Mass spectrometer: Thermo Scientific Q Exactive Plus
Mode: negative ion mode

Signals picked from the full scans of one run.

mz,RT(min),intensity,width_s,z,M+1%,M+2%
108.020,1.27,3.0e5,2,-,-,-
164.058,1.27,2.9e5,3,-,-,-
301.104,1.27,2.9e5,2,-,-,-
245.078,1.27,2.8e5,2,-,-,-
249.098,1.27,2.8e5,2,-,-,-
280.104,1.27,2.8e5,6,-,-,-
229.072,1.27,2.7e5,2,-,-,-
277.057,1.27,2.7e5,2,-,-,-
88.040,1.27,2.7e5,2,-,-,-
493.180,1.27,2.7e5,2,-,-,-
259.083,1.27,2.7e5,5,-,-,-
293.088,1.27,2.7e5,2,-,-,-
377.084,1.27,2.7e5,2,-,-,-
242.078,1.27,2.7e5,2,-,-,-
235.082,1.27,2.6e5,2,-,-,-
987.343,1.27,2.6e5,2,1,43,-
248.078,1.27,2.6e5,3,-,-,-
236.078,1.27,2.6e5,2,-,-,-
85.029,1.27,2.6e5,2,-,-,-
231.099,1.27,2.6e5,2,-,-,-
350.110,1.27,2.5e5,2,-,-,-
241.083,1.27,2.5e5,2,-,-,-
173.046,1.27,2.5e5,6,-,-,-
279.039,1.27,2.5e5,6,-,-,-
201.052,1.27,2.5e5,2,-,-,-
363.141,1.27,2.5e5,2,-,-,-
275.089,1.27,2.5e5,3,-,-,-
295.103,1.27,2.5e5,2,-,-,-
209.013,1.27,2.5e5,2,-,-,-
188.093,1.27,2.4e5,2,-,-,-
279.072,1.27,2.4e5,2,-,-,-
337.079,1.27,2.4e5,2,-,-,-
216.088,1.27,2.3e5,2,-,-,-
173.009,1.27,2.3e5,2,-,-,-
275.125,1.27,2.3e5,2,-,-,-
429.125,1.27,2.3e5,2,-,-,-
291.084,1.27,2.3e5,2,-,-,-
325.078,1.27,2.2e5,2,-,-,-
231.051,1.27,2.2e5,2,-,-,-
223.082,1.27,2.2e5,2,-,-,-
116.035,1.27,2.2e5,2,-,-,-
304.068,1.27,2.1e5,2,-,-,-
143.035,1.27,2.1e5,2,-,-,-
203.056,1.27,2.1e5,3,-,-,-
201.041,1.27,2.1e5,2,-,-,-
206.049,1.27,2.1e5,2,-,-,-
487.168,1.27,2.1e5,2,-,-,-
349.126,1.27,2.1e5,2,-,-,-
313.141,1.27,2.1e5,6,-,-,-
257.114,1.27,2.1e5,2,-,-,-
235.046,1.27,2.1e5,2,-,-,-
305.088,1.27,2.1e5,3,-,-,-
355.125,1.27,2.1e5,2,-,-,-
246.062,1.27,2.0e5,2,-,-,-
201.125,1.27,2.0e5,7,-,-,-
234.098,1.27,2.0e5,2,-,-,-
203.020,1.27,2.0e5,2,-,-,-
232.083,1.27,2.0e5,2,-,-,-
451.121,1.27,2.0e5,2,-,-,-
277.093,1.27,2.0e5,3,-,-,-
445.157,1.27,2.0e5,2,-,-,-
237.062,1.27,2.0e5,2,-,-,-
391.136,1.27,1.9e5,2,-,-,-
341.109,1.27,1.9e5,3,-,-,-
371.120,1.27,1.9e5,2,-,-,-
322.133,1.27,1.9e5,2,-,-,-
213.052,1.27,1.9e5,2,-,-,-
393.152,1.27,1.9e5,2,-,-,-
309.083,1.27,1.9e5,2,-,-,-
395.131,1.27,1.9e5,2,-,-,-
184.073,1.27,1.9e5,2,-,-,-
283.104,1.27,1.9e5,2,-,-,-
413.130,1.27,1.9e5,2,-,-,-
190.036,1.27,1.8e5,3,-,-,-
278.088,1.27,1.8e5,2,-,-,-
322.115,1.27,1.8e5,2,-,-,-
273.073,1.27,1.8e5,3,-,-,-
265.093,1.27,1.8e5,2,-,-,-
330.942,1.27,1.8e5,3,-,-,-
218.030,1.27,1.8e5,2,-,-,-
363.104,1.27,1.8e5,2,-,-,-
367.125,1.27,1.8e5,2,-,-,-
176.039,1.27,1.7e5,3,-,-,-
217.072,1.27,1.7e5,3,-,-,-
224.056,1.27,1.7e5,2,-,-,-
501.147,1.27,1.7e5,2,-,-,-
306.083,1.27,1.7e5,2,-,-,-
355.088,1.27,1.7e5,5,-,-,-
347.146,1.27,1.7e5,2,-,-,-
442.156,1.27,1.7e5,2,-,-,-
378.105,1.27,1.7e5,2,-,-,-
250.093,1.27,1.7e5,2,-,-,-
305.018,1.27,1.7e5,2,-,-,-
261.073,1.27,1.7e5,2,-,-,-
127.040,1.27,1.6e5,2,-,-,-
265.057,1.27,1.6e5,2,-,-,-
248.114,1.27,1.6e5,2,-,-,-
569.220,1.27,1.6e5,2,-,-,-
139.051,1.27,1.6e5,2,-,-,-
166.015,1.27,1.6e5,2,-,-,-
